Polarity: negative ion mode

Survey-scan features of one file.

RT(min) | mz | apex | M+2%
17.12 | 801.600 | 2.3e1 | -
17.12 | 102.940 | 2.0e1 | -
17.12 | 642.468 | 2.0e1 | -
17.12 | 1062.810 | 1.8e1 | -
17.12 | 860.612 | 6.0e1 | -
17.13 | 861.595 | 3.6e1 | -
17.13 | 1127.837 | 3.4e1 | -
17.13 | 1253.911 | 3.2e1 | -
17.13 | 695.526 | 1.9e1 | -
17.14 | 1128.860 | 4.1e1 | -
17.14 | 719.513 | 3.6e1 | -
17.14 | 1167.862 | 2.7e1 | -
17.15 | 1109.886 | 6.3e1 | -
17.15 | 1268.930 | 4.8e1 | -
17.15 | 113.932 | 4.4e1 | -
17.15 | 1093.853 | 4.4e1 | -
17.15 | 909.753 | 4.2e1 | -
17.15 | 1115.875 | 3.1e1 | -
17.16 | 200.862 | 7.2e1 | -
17.16 | 869.511 | 6.8e1 | -
17.16 | 1118.855 | 5.8e1 | -
17.16 | 1117.867 | 5.7e1 | -
17.16 | 655.502 | 4.6e1 | -
17.16 | 1141.861 | 4.4e1 | -
17.16 | 983.797 | 3.5e1 | -
17.16 | 883.683 | 2.6e1 | -
17.17 | 983.585 | 4.9e1 | -
17.17 | 1128.844 | 3.9e1 | -
17.17 | 691.531 | 3.4e1 | -
17.17 | 1352.011 | 3.3e1 | -
17.17 | 1023.805 | 3.0e1 | -
17.17 | 628.466 | 2.5e1 | -
17.17 | 1195.898 | 7.4e1 | -
17.17 | 1295.961 | 5.0e1 | -
17.17 | 889.698 | 3.9e1 | -
17.17 | 924.712 | 3.9e1 | -
17.17 | 1175.886 | 3.6e1 | -
17.17 | 1064.803 | 3.4e1 | -
17.17 | 982.810 | 3.4e1 | -
17.17 | 910.741 | 3.2e1 | -
17.17 | 1282.936 | 3.1e1 | -
17.17 | 764.593 | 2.9e1 | -
17.17 | 930.700 | 2.7e1 | -
17.18 | 1129.876 | 7.5e1 | -
17.18 | 888.684 | 6.8e1 | -
17.18 | 1130.861 | 5.6e1 | -
17.18 | 1150.863 | 5.0e1 | -
17.18 | 671.512 | 4.9e1 | 47
17.18 | 1143.870 | 4.7e1 | -
17.18 | 1297.948 | 4.6e1 | -
17.18 | 1295.924 | 4.6e1 | -
17.18 | 789.562 | 4.5e1 | -
17.18 | 953.776 | 3.5e1 | -
17.18 | 1124.871 | 3.1e1 | -
17.18 | 1224.894 | 2.2e1 | -
17.19 | 925.678 | 2.8e1 | -
17.19 | 1065.790 | 2.6e1 | -
17.19 | 1206.789 | 2.2e1 | -
17.19 | 822.626 | 2.1e1 | -
17.19 | 1084.826 | 1.4e1 | -
17.20 | 1089.849 | 7.3e1 | -
17.20 | 1211.905 | 4.7e1 | -
17.20 | 1281.925 | 2.9e1 | -
17.20 | 943.705 | 2.7e1 | -
17.20 | 1311.949 | 2.1e1 | -
17.20 | 1283.971 | 2.1e1 | -
17.20 | 1340.962 | 1.4e1 | -
17.21 | 1033.793 | 6.6e1 | 74
17.21 | 806.631 | 5.5e1 | -
17.21 | 627.451 | 5.0e1 | -
17.21 | 923.703 | 4.5e1 | -
17.21 | 395.267 | 3.7e1 | -
17.21 | 984.778 | 2.8e1 | -
17.21 | 1440.010 | 1.9e1 | -
17.21 | 777.568 | 1.7e1 | -
17.22 | 1123.864 | 5.9e1 | -
17.22 | 888.698 | 5.3e1 | -
17.22 | 1142.845 | 4.3e1 | -
17.22 | 1338.000 | 3.1e1 | -
17.22 | 1264.928 | 1.6e1 | -
17.22 | 454.345 | 1.5e1 | -
17.23 | 1210.898 | 3.5e1 | -
17.23 | 925.227 | 3.2e1 | -
17.23 | 935.573 | 2.6e1 | -
17.23 | 1086.866 | 1.9e1 | -
17.23 | 1089.830 | 7.4e1 | -
17.23 | 845.621 | 3.7e1 | -
17.23 | 963.767 | 3.5e1 | -
17.23 | 1177.864 | 3.4e1 | -
17.23 | 1022.760 | 2.5e1 | -
17.23 | 1066.799 | 2.3e1 | -
17.24 | 1162.888 | 6.0e1 | -
17.24 | 763.586 | 5.7e1 | -
17.24 | 1012.833 | 4.5e1 | -
17.24 | 923.729 | 4.3e1 | -
17.24 | 764.572 | 4.0e1 | -
17.25 | 1195.877 | 8.2e1 | -
17.25 | 1141.856 | 4.8e1 | -
17.25 | 873.671 | 4.3e1 | -
17.25 | 1239.916 | 4.3e1 | -
